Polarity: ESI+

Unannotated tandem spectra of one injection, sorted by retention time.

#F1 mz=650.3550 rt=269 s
89.0577 | 15
133.0861 | 16
201.1138 | 20
215.1297 | 41
245.1390 | 13
647.3497 | 34
647.8412 | 16
647.8663 | 16
648.3736 | 23
650.3464 | 100

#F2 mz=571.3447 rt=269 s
157.0877 | 6
187.1351 | 8
199.1338 | 6
211.1302 | 8
357.1988 | 6
499.2924 | 7
551.3246 | 7
568.2958 | 11
569.2733 | 29
571.3451 | 100

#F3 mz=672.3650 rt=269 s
89.0584 | 27
101.0583 | 20
133.0835 | 22
155.1073 | 19
215.1284 | 42
669.3455 | 65
669.8718 | 36
670.3499 | 40
670.8552 | 23
672.3576 | 100

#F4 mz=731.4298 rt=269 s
199.1328 | 14
239.1646 | 10
728.3983 | 12
728.4146 | 14
728.9230 | 34
729.3575 | 12
729.4064 | 26
729.4517 | 21
729.5057 | 10
731.4241 | 100

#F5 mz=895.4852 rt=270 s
199.1314 | 7
215.1272 | 4
354.1947 | 4
520.2584 | 4
531.2534 | 5
692.3225 | 4
891.5329 | 9
893.4540 | 7
893.5326 | 11
895.4890 | 100

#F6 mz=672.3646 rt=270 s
133.0837 | 13
197.1184 | 12
201.1109 | 13
215.1290 | 25
652.3827 | 12
669.3534 | 21
669.8683 | 14
670.3215 | 11
670.3716 | 26
672.3640 | 100

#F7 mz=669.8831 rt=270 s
107.0504 | 23
133.0868 | 27
201.1085 | 30
215.1284 | 100
353.2167 | 22
660.8633 | 32
666.3818 | 23
667.3611 | 57
667.4173 | 34
668.3206 | 34

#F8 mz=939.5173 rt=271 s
164.0439 | 3
215.1260 | 4
259.1527 | 4
935.5630 | 5
936.4798 | 4
936.5601 | 6
937.4773 | 5
937.5322 | 7
937.5761 | 4
939.5135 | 100

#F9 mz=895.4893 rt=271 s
187.0737 | 4
201.0549 | 4
215.1275 | 6
559.3122 | 4
891.5485 | 7
892.4697 | 6
892.5339 | 5
893.5351 | 12
893.9402 | 4
895.4831 | 100

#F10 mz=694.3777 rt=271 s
89.0623 | 12
133.0845 | 11
201.1118 | 15
215.1283 | 41
690.8682 | 14
691.3351 | 16
691.3710 | 18
691.8863 | 18
692.3744 | 20
694.3788 | 100

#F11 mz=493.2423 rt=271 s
89.0584 | 19
133.0861 | 7
159.1057 | 7
193.1254 | 6
199.1364 | 8
209.1505 | 7
275.1981 | 11
323.1230 | 8
491.2663 | 20
493.2420 | 100

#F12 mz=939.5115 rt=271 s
215.1260 | 8
348.2185 | 3
563.2658 | 3
935.4305 | 3
935.4789 | 3
935.5482 | 5
936.9766 | 4
937.4876 | 5
937.5741 | 4
939.5129 | 100

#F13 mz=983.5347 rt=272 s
215.1260 | 7
283.0803 | 3
303.1785 | 4
379.2164 | 3
979.5856 | 8
980.0137 | 3
980.5921 | 5
981.4783 | 4
981.5576 | 4
983.5405 | 100

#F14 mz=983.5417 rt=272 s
205.1249 | 2
215.1287 | 12
216.1319 | 2
563.2648 | 2
631.1588 | 2
979.5888 | 9
980.5229 | 2
980.5720 | 4
981.5605 | 4
983.5386 | 100

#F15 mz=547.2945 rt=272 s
157.1212 | 10
189.1127 | 15
215.1286 | 24
227.1274 | 10
527.7970 | 17
544.2786 | 22
544.7833 | 12
544.8182 | 13
545.3046 | 24
547.2947 | 100

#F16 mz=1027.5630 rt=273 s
207.1131 | 3
215.1274 | 7
216.1320 | 3
383.2893 | 3
663.8874 | 3
839.4550 | 4
1023.6129 | 5
1024.5757 | 4
1025.5856 | 6
1027.5646 | 100

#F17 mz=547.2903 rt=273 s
133.0850 | 7
143.1005 | 6
189.1097 | 6
199.1287 | 8
215.1292 | 42
544.2807 | 30
544.7914 | 11
545.2727 | 18
545.3630 | 8
547.2924 | 100

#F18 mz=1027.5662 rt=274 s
215.1313 | 7
216.1268 | 3
259.1519 | 3
373.2175 | 3
1023.5502 | 5
1023.6173 | 7
1024.5472 | 3
1024.6072 | 3
1025.5940 | 5
1027.5673 | 100

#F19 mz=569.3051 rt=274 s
89.0569 | 4
125.0955 | 5
133.0860 | 8
189.1162 | 5
215.1279 | 25
549.3041 | 6
566.2977 | 15
566.7928 | 10
567.3176 | 12
569.3044 | 100

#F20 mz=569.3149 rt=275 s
89.0595 | 28
121.0737 | 32
171.1044 | 21
189.1121 | 19
215.1282 | 100
303.1825 | 28
566.2954 | 57
566.7865 | 22
567.3082 | 25
567.3571 | 34

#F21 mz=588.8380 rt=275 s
125.0937 | 20
133.0860 | 34
189.1133 | 25
215.1297 | 100
216.1301 | 14
243.1556 | 16
259.1521 | 17
571.3229 | 19
586.3154 | 16
587.3265 | 25

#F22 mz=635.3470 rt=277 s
133.0851 | 6
177.1136 | 7
189.1112 | 10
215.1285 | 43
216.1278 | 6
615.3392 | 6
632.3355 | 25
632.8525 | 11
633.3662 | 24
635.3439 | 100

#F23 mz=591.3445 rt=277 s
133.0848 | 19
171.1021 | 10
215.1289 | 100
227.1286 | 11
571.2728 | 10
571.3303 | 11
588.3174 | 12
588.8347 | 15
589.3105 | 13
589.3491 | 15

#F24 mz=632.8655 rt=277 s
89.0603 | 13
121.0753 | 11
125.0973 | 10
189.1133 | 14
215.1272 | 100
216.1334 | 10
303.1825 | 16
629.3652 | 13
631.3590 | 17
632.8655 | 23

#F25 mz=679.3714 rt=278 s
133.0854 | 8
215.1278 | 32
216.1319 | 5
217.1311 | 8
259.1595 | 6
676.3659 | 15
676.8920 | 24
677.3712 | 10
677.8499 | 6
679.3729 | 100

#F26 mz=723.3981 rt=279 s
133.0889 | 10
177.1103 | 10
189.1082 | 6
215.1273 | 37
227.1272 | 6
259.1557 | 6
720.3802 | 16
720.9138 | 25
721.4153 | 32
723.3971 | 100

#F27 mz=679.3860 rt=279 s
215.1286 | 100
229.1446 | 16
259.1553 | 23
303.1750 | 20
327.2009 | 15
659.8833 | 16
676.4065 | 21
676.8849 | 26
677.3885 | 69
679.3793 | 87

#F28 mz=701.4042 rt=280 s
89.0597 | 22
133.0876 | 17
215.1277 | 60
216.1357 | 16
233.1124 | 10
698.3816 | 38
698.8488 | 10
698.8961 | 30
699.3892 | 100
699.8981 | 28

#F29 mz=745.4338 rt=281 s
133.0875 | 35
215.1290 | 45
216.1306 | 40
269.1712 | 17
433.2493 | 17
742.3897 | 29
742.9255 | 60
743.4188 | 100
743.7193 | 23
743.9003 | 21

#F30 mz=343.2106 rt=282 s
93.0932 | 11
131.0873 | 9
165.0918 | 14
207.0701 | 7
207.1174 | 9
273.1843 | 9
289.1678 | 8
323.2269 | 9
341.2853 | 14
343.2098 | 100
